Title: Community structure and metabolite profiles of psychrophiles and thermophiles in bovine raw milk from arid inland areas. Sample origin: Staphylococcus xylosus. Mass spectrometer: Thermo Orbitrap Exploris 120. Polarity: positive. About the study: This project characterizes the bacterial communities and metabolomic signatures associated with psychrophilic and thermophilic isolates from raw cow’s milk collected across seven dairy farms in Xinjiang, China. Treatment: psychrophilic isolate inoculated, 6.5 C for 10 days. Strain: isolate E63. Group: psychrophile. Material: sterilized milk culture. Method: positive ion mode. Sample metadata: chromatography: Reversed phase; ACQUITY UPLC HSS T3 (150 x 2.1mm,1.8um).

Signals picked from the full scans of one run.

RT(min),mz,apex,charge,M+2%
6.21,746.5680,7.5e4,-,-
6.21,547.4941,5.7e4,-,-
6.21,875.7137,5.1e4,-,-
6.21,386.3271,3.5e5,1,-
6.21,915.3852,1.5e5,-,-
6.21,354.9327,1.3e5,-,-
6.21,205.1590,9.4e4,-,-
6.21,768.5545,9.3e4,-,-
6.21,334.2751,7.3e4,-,-
6.21,355.0704,6.9e4,-,-
6.21,595.2733,6.5e4,-,-
6.21,713.2357,6.0e4,-,-
6.21,163.1120,5.8e4,-,-
6.21,124.0902,5.2e4,-,-
6.21,392.2885,7.1e4,-,-
6.21,541.1216,6.7e4,-,-
6.21,561.4885,6.6e4,-,-
6.21,226.9519,6.6e4,-,-
6.21,856.5037,6.4e4,-,-
6.21,130.5218,5.8e4,-,-
6.21,315.1962,5.4e4,-,-
6.21,689.1604,4.8e4,-,-
6.22,815.6985,3.7e5,1,-
6.22,298.3475,2.7e5,-,-
6.22,424.3773,1.7e5,1,-
6.22,380.3519,1.6e5,-,-
6.22,309.3271,1.2e5,-,-
6.22,734.5700,8.2e4,-,-
6.22,910.4304,8.0e4,-,-
6.22,808.5836,7.0e4,-,-
6.22,774.6391,6.5e4,-,-
6.22,235.1696,6.4e4,-,-
6.22,438.1977,6.3e4,-,-
6.22,878.7008,6.1e4,-,-
6.22,305.2098,5.6e4,-,-
6.22,282.3160,5.2e4,-,-
6.22,689.1995,4.6e4,-,-
6.22,345.1312,8.6e4,-,-
6.22,381.3539,7.4e4,-,-
6.22,785.5877,6.3e4,-,-
6.22,528.3095,6.0e4,-,-
6.22,329.0057,5.7e4,-,-
6.23,385.3492,6.5e4,-,-
6.23,617.5152,6.5e4,-,-
6.23,144.0657,5.4e4,-,-
6.23,251.1497,1.9e5,-,-
6.23,307.2272,1.5e5,-,-
6.23,526.4105,1.2e5,-,-
6.23,497.2177,9.4e4,-,-
6.23,614.1820,6.0e4,-,-
6.23,540.4481,5.2e4,-,-
6.23,100.0135,4.5e4,-,-
6.24,347.2193,2.1e5,-,-
6.24,293.1364,2.0e5,-,-
6.24,392.2549,1.6e5,-,-
6.24,181.1225,1.0e5,-,-
6.24,763.5181,9.6e4,-,-
6.24,296.2585,9.6e4,-,-
6.24,354.4104,8.1e4,-,-
6.24,651.2785,7.7e4,-,-
6.24,233.1391,7.6e4,-,-
6.24,109.1013,7.5e4,-,-
6.24,916.9154,6.7e4,-,-
6.24,211.0756,2.9e5,-,-
6.24,251.2009,2.5e5,-,-
6.24,325.2378,2.1e5,-,-
6.24,127.1119,1.6e5,-,-
6.24,272.2951,9.3e4,-,-
6.24,103.9557,7.9e4,-,-
6.24,341.3055,7.2e4,-,-
6.24,457.2055,6.5e4,-,-
6.24,646.3224,5.6e4,-,-
6.25,391.1651,4.2e5,1,-
6.25,269.2117,1.9e5,-,-
6.25,802.6883,1.3e5,-,-
6.25,408.3526,7.1e4,-,-
6.25,335.2584,6.1e4,-,-
6.25,262.1228,5.1e4,-,-
6.25,414.2404,4.4e5,1,-
6.25,386.2098,2.6e5,-,-
6.25,328.2256,2.0e5,-,-
6.25,111.1170,1.3e5,-,-
6.25,351.3012,1.0e5,-,-
6.25,224.9889,1.0e5,-,-
6.25,387.2721,7.9e4,-,-
6.25,145.9857,7.1e4,-,-
6.25,913.5468,7.0e4,-,-
6.25,104.1071,6.8e4,-,-
6.25,310.3111,5.9e4,-,-
6.26,209.1539,3.2e5,-,-
6.26,354.2851,2.7e5,1,-
6.26,448.1003,1.6e5,-,-
6.26,433.8318,1.1e5,-,-
6.26,301.2165,9.0e4,-,-
6.26,430.3896,8.1e4,-,-
6.26,191.0706,7.8e4,-,-
6.26,215.1258,7.6e4,-,-
6.26,231.1244,7.4e4,-,-
6.26,600.4694,6.6e4,-,-
6.26,244.1911,6.5e4,-,-
